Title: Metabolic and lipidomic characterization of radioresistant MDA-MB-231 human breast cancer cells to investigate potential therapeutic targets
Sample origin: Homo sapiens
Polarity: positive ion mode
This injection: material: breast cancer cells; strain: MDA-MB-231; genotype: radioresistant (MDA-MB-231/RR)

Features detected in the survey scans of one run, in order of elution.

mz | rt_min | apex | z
592.5 | 0.96 | 2.6e4 | -
735.6 | 0.96 | 2.4e4 | -
934.0 | 0.96 | 1.9e4 | -
1015.4 | 0.96 | 2.1e4 | -
747.5 | 0.96 | 2.1e4 | -
685.9 | 0.96 | 2.0e4 | -
823.9 | 0.96 | 2.0e4 | -
616.7 | 0.96 | 1.9e4 | -
607.0 | 0.96 | 1.9e4 | -
813.7 | 0.96 | 1.9e4 | -
833.2 | 0.96 | 2.9e4 | 1
624.7 | 0.96 | 2.5e4 | -
687.3 | 0.96 | 2.2e4 | -
821.5 | 0.96 | 2.1e4 | -
598.7 | 0.96 | 2.0e4 | -
626.0 | 0.96 | 1.9e4 | -
537.0 | 0.96 | 1.9e4 | -
590.9 | 0.96 | 1.9e4 | -
762.5 | 0.96 | 3.2e4 | -
772.6 | 0.96 | 2.7e4 | -
746.1 | 0.96 | 2.3e4 | -
811.0 | 0.96 | 2.1e4 | -
564.6 | 0.96 | 2.0e4 | -
677.0 | 0.96 | 2.0e4 | -
578.7 | 0.96 | 3.8e4 | -
585.4 | 0.96 | 3.7e4 | -
746.7 | 0.96 | 3.4e4 | -
608.6 | 0.96 | 3.3e4 | -
799.9 | 0.96 | 3.1e4 | -
612.9 | 0.96 | 2.7e4 | -
613.1 | 0.96 | 2.5e4 | -
836.7 | 0.96 | 2.0e4 | -
1034.3 | 0.96 | 2.0e4 | -
894.4 | 0.96 | 1.8e4 | -
611.9 | 0.97 | 2.3e4 | -
1008.6 | 0.97 | 2.2e4 | -
613.4 | 0.97 | 2.1e4 | -
1168.8 | 0.97 | 1.9e4 | 1
703.5 | 0.97 | 3.3e4 | -
897.4 | 0.97 | 2.1e4 | -
591.1 | 0.97 | 2.1e4 | -
586.1 | 0.97 | 1.9e4 | -
671.1 | 0.97 | 1.9e4 | -
720.6 | 0.97 | 3.7e4 | -
782.6 | 0.97 | 3.0e4 | -
684.1 | 0.97 | 2.6e4 | -
624.1 | 0.97 | 2.5e4 | -
766.6 | 0.97 | 2.4e4 | -
752.3 | 0.97 | 2.2e4 | -
813.3 | 0.97 | 2.0e4 | -
537.1 | 0.97 | 2.0e4 | -
773.6 | 0.97 | 1.8e4 | -
608.4 | 0.97 | 3.5e4 | -
790.8 | 0.97 | 2.1e4 | -
792.5 | 0.97 | 2.0e4 | -
792.5 | 0.97 | 1.8e4 | -
1008.3 | 0.97 | 1.8e4 | -
808.6 | 0.97 | 2.6e4 | -
706.5 | 0.97 | 2.6e4 | 1
822.3 | 0.97 | 2.3e4 | -
685.2 | 0.97 | 2.2e4 | -
1031.7 | 0.97 | 2.0e4 | -
575.7 | 0.98 | 2.0e4 | -
807.6 | 0.98 | 1.9e4 | -
1043.4 | 0.98 | 1.9e4 | 1
705.4 | 0.98 | 1.8e4 | -
805.1 | 0.98 | 3.3e4 | -
895.5 | 0.98 | 3.3e4 | -
576.8 | 0.98 | 2.9e4 | -
825.1 | 0.98 | 2.3e4 | -
826.1 | 0.98 | 2.2e4 | -
621.3 | 0.98 | 1.8e4 | -
718.5 | 0.98 | 2.8e4 | -
721.3 | 0.98 | 2.4e4 | 1
607.0 | 0.98 | 2.3e4 | -
769.3 | 0.98 | 1.9e4 | -
1014.3 | 0.98 | 3.1e4 | -
833.1 | 0.98 | 3.0e4 | -
795.3 | 0.98 | 2.4e4 | -
823.1 | 0.98 | 2.1e4 | -
794.5 | 0.98 | 2.1e4 | -
584.8 | 0.98 | 1.8e4 | -
1009.0 | 0.98 | 3.3e4 | -
721.1 | 0.98 | 2.4e4 | -
823.8 | 0.98 | 2.3e4 | -
744.7 | 0.98 | 1.9e4 | -
532.2 | 0.99 | 3.2e4 | -
1168.2 | 0.99 | 2.6e4 | -
842.7 | 0.99 | 2.3e4 | -
812.5 | 0.99 | 2.2e4 | -
894.7 | 0.99 | 2.2e4 | -
533.1 | 0.99 | 2.1e4 | -
772.7 | 0.99 | 2.1e4 | -
1168.4 | 0.99 | 2.1e4 | -
960.2 | 0.99 | 2.1e4 | -
748.3 | 0.99 | 2.0e4 | 1
827.3 | 0.99 | 2.0e4 | -
704.9 | 0.99 | 1.9e4 | -
1015.0 | 0.99 | 1.8e4 | -
797.3 | 0.99 | 2.5e4 | -
